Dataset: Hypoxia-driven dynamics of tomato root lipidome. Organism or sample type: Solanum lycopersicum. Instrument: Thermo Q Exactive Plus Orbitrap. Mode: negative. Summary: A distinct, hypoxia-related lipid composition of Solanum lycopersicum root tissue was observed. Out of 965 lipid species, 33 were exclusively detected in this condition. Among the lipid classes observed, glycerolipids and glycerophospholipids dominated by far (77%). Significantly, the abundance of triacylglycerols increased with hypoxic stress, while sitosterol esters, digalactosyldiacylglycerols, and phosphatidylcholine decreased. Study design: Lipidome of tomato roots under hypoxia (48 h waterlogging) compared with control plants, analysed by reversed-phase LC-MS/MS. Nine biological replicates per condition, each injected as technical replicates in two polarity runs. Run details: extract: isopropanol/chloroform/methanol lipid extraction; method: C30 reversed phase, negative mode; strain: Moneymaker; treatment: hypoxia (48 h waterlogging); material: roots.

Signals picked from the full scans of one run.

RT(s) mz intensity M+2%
291 213.918 1.8e5 -
291 115.878 1.6e5 -
292 116.923 1.1e5 -
292 144.978 9.5e4 -
292 158.982 6.0e4 -
294 234.820 7.0e4 -
296 257.909 3.1e5 -
296 163.896 8.3e4 -
296 130.928 4.1e5 -
296 568.362 1.7e5 -
298 228.906 7.6e4 -
298 112.998 6.6e4 -
299 353.143 6.3e4 -
301 398.140 8.6e4 -
302 100.925 6.2e5 -
302 335.912 9.8e4 -
306 419.875 1.2e5 -
307 480.310 1.6e5 -
307 144.865 9.1e4 -
308 285.244 1.8e5 -
308 144.916 1.3e5 -
308 132.917 6.5e4 -
310 300.777 5.9e4 -
311 115.915 2.0e5 -
312 130.928 4.3e5 -
312 116.924 1.1e5 -
312 158.967 1.1e5 -
312 132.928 6.4e4 -
314 115.879 1.9e5 -
315 115.915 2.1e5 -
315 563.336 5.8e4 -
317 134.921 3.0e5 -
317 226.978 2.7e5 -
319 581.141 1.3e5 -
319 239.060 7.3e4 -
319 132.971 5.5e4 -
320 194.035 1.3e5 -
320 176.913 1.1e5 -
320 426.161 1.1e5 -
320 536.139 6.8e4 -
320 408.161 6.8e4 -
322 158.967 2.0e5 -
322 115.879 1.9e5 -
322 158.910 1.8e5 -
322 779.408 1.2e5 -
322 483.196 5.9e4 -
322 484.955 5.9e4 -
323 112.980 1.3e5 -
323 112.945 1.2e5 -
323 112.998 5.7e4 -
323 492.144 5.6e4 -
325 159.041 1.3e5 -
325 437.206 8.2e4 -
325 193.931 7.6e4 -
327 386.141 2.2e5 -
327 341.143 2.1e5 -
327 158.982 1.9e5 -
327 115.915 1.9e5 -
327 113.023 1.8e5 -
327 112.988 1.3e5 -
327 498.970 1.0e5 -
327 482.957 6.5e4 -
328 496.973 1.1e5 -
328 280.898 7.6e4 -
328 159.982 7.0e4 -
328 643.179 6.1e4 -
330 130.928 4.8e5 -
330 158.968 2.2e5 -
330 158.909 2.0e5 -
330 375.275 1.5e5 -
330 112.980 1.3e5 -
330 115.941 8.0e4 -
330 588.170 6.5e4 -
330 530.934 6.3e4 -
331 201.858 5.5e5 -
331 256.906 5.1e5 -
331 260.899 2.7e5 -
331 135.894 2.4e5 -
331 159.039 2.2e5 -
331 349.242 1.6e5 -
331 144.959 1.2e5 -
331 132.899 1.1e5 -
331 429.195 1.0e5 -
331 265.145 7.8e4 -
331 428.188 7.1e4 -
333 136.890 5.6e5 -
333 198.864 2.8e5 -
333 383.260 1.4e5 -
333 395.153 1.2e5 -
333 408.335 9.7e4 -
333 658.391 6.6e4 -
333 100.899 5.5e4 -
334 538.133 6.2e5 12
334 339.233 6.2e5 -
334 325.239 3.9e5 -
334 377.164 2.1e5 -
334 422.162 1.5e5 -
334 415.224 1.0e5 -
334 427.163 7.0e4 -
334 414.127 6.7e4 -
334 463.012 5.7e4 -
336 261.914 1.2e5 -
336 248.960 1.1e5 -
336 294.951 6.4e4 -
338 313.239 1.2e5 -
338 112.946 1.1e5 -
338 116.969 8.5e4 -
339 115.915 2.0e5 -
339 591.262 1.3e5 -
339 132.917 6.1e4 -
341 115.916 1.8e5 -
341 116.924 1.3e5 -
341 144.916 1.3e5 -
341 144.928 1.0e5 -
342 386.140 1.5e5 -
345 100.925 6.3e5 -
345 117.924 3.2e5 -
345 144.866 1.1e5 -
347 130.928 5.3e5 -
347 115.924 2.0e5 -
347 115.878 1.9e5 -
347 132.927 7.0e4 -
347 132.872 5.9e4 -
350 151.988 1.3e5 -
350 163.921 7.1e4 -
356 293.870 1.6e5 -
356 419.875 1.1e5 -
356 144.978 1.1e5 -
356 144.930 1.1e5 -
356 137.891 7.5e4 -
356 234.820 5.7e4 -
358 299.259 1.4e5 -
358 144.867 8.9e4 -
358 179.891 8.9e4 -
359 228.854 1.2e5 -
359 448.156 1.2e5 -
359 457.317 9.7e4 -
359 305.897 8.1e4 -
361 158.982 8.0e4 -
361 403.158 7.4e4 -
363 115.915 1.7e5 -
363 115.879 1.7e5 -
364 260.905 6.9e4 -
367 343.249 6.2e4 -
367 438.172 5.8e4 -
368 118.931 1.3e5 -
370 301.904 1.5e5 -
371 116.924 1.4e5 -
371 144.917 1.3e5 -
371 119.931 1.0e5 -
371 112.981 8.1e4 -
371 143.936 6.3e4 -
373 113.023 1.5e5 -
373 112.980 8.6e4 -
373 287.904 7.7e4 -
373 245.849 5.5e4 -
375 173.925 2.6e5 -
376 193.931 6.3e4 -
378 418.876 3.3e5 -
378 144.980 9.5e4 -
378 218.849 5.9e4 -
379 144.928 1.2e5 -
379 471.333 9.8e4 -
381 148.938 1.2e5 -
383 214.909 1.0e5 -
383 300.777 6.5e4 -
383 183.855 5.6e4 -
383 154.973 5.6e4 -
384 115.961 1.8e5 -
384 213.918 1.4e5 -
384 144.867 8.9e4 -
384 116.969 7.9e4 -
387 257.909 2.5e5 -
387 277.875 5.9e4 -
389 335.912 8.6e4 -
390 100.925 5.7e5 -
390 130.928 4.7e5 -
390 147.920 3.2e5 -
390 115.915 1.9e5 -
390 144.916 1.2e5 -
390 299.259 1.2e5 -
390 371.886 1.1e5 -
392 115.916 1.6e5 -
392 112.980 8.3e4 -
392 193.931 7.2e4 -
394 211.079 1.7e5 -
394 116.924 1.3e5 -
395 158.967 1.8e5 -
397 158.981 2.1e5 -
398 158.980 1.5e5 -
400 280.898 8.2e4 -
401 159.041 1.5e5 -
401 116.924 1.3e5 -
401 656.160 8.8e4 -
403 501.314 2.3e5 -
403 112.945 1.5e5 -
403 384.161 6.3e4 -
405 158.909 2.0e5 -
405 468.143 9.5e4 -
405 204.940 9.1e4 -
406 100.925 5.0e5 -
406 158.969 2.2e5 -
406 248.960 2.0e5 -
406 115.879 1.8e5 -
406 471.312 8.4e4 -
408 514.133 6.5e5 11
408 485.349 3.9e5 -
408 353.164 2.3e5 -
408 610.391 1.5e5 -
408 118.931 1.5e5 -
408 398.161 1.4e5 -
408 144.959 1.3e5 -
408 116.886 9.5e4 -
408 267.160 7.2e4 -
408 455.084 6.7e4 -
408 201.940 6.2e4 -
408 162.930 5.9e4 -
408 635.417 5.7e4 -
408 510.988 5.5e4 -
409 255.233 4.7e5 -
409 301.239 2.9e5 -
409 117.924 2.7e5 -
409 158.982 2.3e5 -
409 158.968 2.2e5 -
409 383.259 1.8e5 -
409 243.052 1.6e5 -
409 371.153 1.5e5 -
409 294.950 1.2e5 -
409 643.179 1.2e5 -
409 512.139 7.4e4 -
409 150.888 6.4e4 -
409 390.127 6.1e4 -
409 187.888 6.1e4 -
411 159.039 1.9e5 -
413 113.023 2.0e5 -
413 115.959 1.8e5 -
413 112.988 1.6e5 -
413 437.206 1.2e5 -
413 128.958 6.8e4 -
413 483.196 6.1e4 -
414 134.921 2.4e5 -
414 144.928 8.3e4 -
414 157.983 6.2e4 -
416 130.928 4.6e5 -
416 112.980 1.5e5 -
416 150.001 1.4e5 -
416 597.189 7.8e4 -
417 115.915 1.9e5 -
417 144.917 1.0e5 -
417 428.176 7.4e4 -
419 115.880 1.6e5 -
419 116.887 8.3e4 -
421 100.925 5.8e5 -
421 299.776 1.3e5 -
421 501.370 6.3e4 -
424 114.933 6.8e5 -
424 112.946 1.1e5 -
425 540.149 2.8e5 -
425 158.982 1.7e5 -
425 112.980 1.3e5 -
425 655.160 1.3e5 -
425 596.394 1.1e5 -
427 281.249 3.1e5 -
427 327.254 2.0e5 -
427 112.981 1.1e5 -
427 424.177 9.2e4 -
427 127.039 6.6e4 -
427 494.159 6.5e4 -
427 379.179 6.3e4 -
427 410.177 6.2e4 -
427 320.861 5.9e4 -
427 397.169 5.5e4 -
430 629.126 6.0e4 -
432 130.928 4.2e5 -
433 335.912 6.8e4 -
433 300.784 6.1e4 -
435 116.924 1.4e5 -
435 213.918 1.2e5 -
436 500.368 2.9e5 -
436 304.899 2.6e5 -
438 173.925 2.2e5 -
438 115.941 8.9e4 -
439 100.925 6.0e5 -
439 257.908 2.3e5 -
439 144.928 1.2e5 -
439 371.886 9.7e4 -
441 508.341 4.6e5 -
441 101.940 2.3e5 -
441 244.849 1.8e5 -
441 415.882 1.5e5 -
441 158.981 1.2e5 -
441 201.849 1.1e5 -
441 358.826 8.0e4 -
441 305.897 7.1e4 -
441 856.535 6.6e4 -
443 144.917 1.1e5 -
443 218.849 6.1e4 -
444 115.915 2.0e5 -
444 230.986 5.9e4 -
446 627.412 9.9e4 -
447 158.981 1.9e5 -
447 158.909 1.6e5 -
447 112.980 1.5e5 -
447 157.983 6.3e4 -
449 226.978 3.7e5 -
449 525.380 6.6e4 -
454 115.925 8.8e4 -
454 112.990 6.9e4 -
454 643.179 6.9e4 -
454 597.189 6.5e4 -
455 115.961 1.8e5 -
455 159.041 1.7e5 -
455 112.980 1.5e5 -
455 465.304 1.3e5 -
457 134.921 2.6e5 -
457 158.968 2.0e5 -
457 158.969 1.7e5 -
457 528.149 1.6e5 -
457 383.259 1.1e5 -
457 248.960 1.1e5 -
457 306.907 6.7e4 -
457 119.933 6.2e4 -
457 482.159 6.0e4 -
458 339.233 5.9e5 -
458 158.981 2.1e5 -
458 113.023 1.9e5 -
458 269.249 1.8e5 -
458 403.307 1.7e5 -
458 202.857 1.4e5 -
458 315.254 9.6e4 -
458 280.898 7.1e4 -
458 353.213 6.9e4 -
458 132.927 6.5e4 -
460 130.928 4.8e5 -
460 146.922 3.6e5 -
460 159.039 1.5e5 -
460 114.989 1.2e5 -
460 482.364 8.6e4 -
460 477.295 7.7e4 -
460 112.998 5.9e4 -
460 132.979 5.6e4 -
462 117.924 2.7e5 -
462 513.380 1.4e5 -
462 116.968 9.6e4 -
462 264.197 5.8e4 -
463 131.914 3.5e5 -
463 115.959 1.9e5 -
463 115.915 1.8e5 -
463 116.924 1.3e5 -
463 144.979 1.0e5 -
463 144.867 6.1e4 -
465 341.270 7.8e4 -
466 514.383 6.6e4 -
468 144.916 1.1e5 -
468 144.928 1.1e5 -
470 245.849 5.5e4 -
471 607.386 6.4e4 -
471 198.856 6.1e4 -
473 561.380 3.7e5 -
473 641.428 2.5e5 -
473 395.190 1.5e5 -
473 440.187 1.5e5 -
473 242.906 1.4e5 -
473 642.347 1.1e5 -
473 193.931 6.8e4 -
473 628.295 6.3e4 -
474 307.904 7.6e4 -
476 158.968 1.2e5 -
478 115.879 1.8e5 -
478 144.916 1.3e5 -
478 112.980 1.2e5 -
478 162.930 5.6e4 -
478 132.917 5.6e4 -
481 335.912 9.5e4 -
481 120.921 5.9e4 -
482 127.039 8.0e4 -
482 163.921 6.5e4 -
484 100.925 6.6e5 -
484 112.980 1.1e5 -
484 213.918 9.8e4 -
484 116.886 9.5e4 -
486 130.928 4.2e5 -
486 210.916 1.9e5 -
486 144.916 1.2e5 -
486 132.927 6.0e4 -
487 116.924 1.4e5 -
490 115.915 1.9e5 -
490 610.409 8.1e4 -
492 627.448 9.0e4 -
493 130.928 4.3e5 -
493 842.555 5.5e4 -
495 144.928 1.2e5 -
497 655.443 6.7e5 9
497 605.406 2.2e5 -
497 115.924 1.9e5 -
497 158.982 1.1e5 -
497 144.867 9.3e4 -
497 832.535 5.8e4 -
498 100.925 6.0e5 -
498 213.910 3.3e5 -
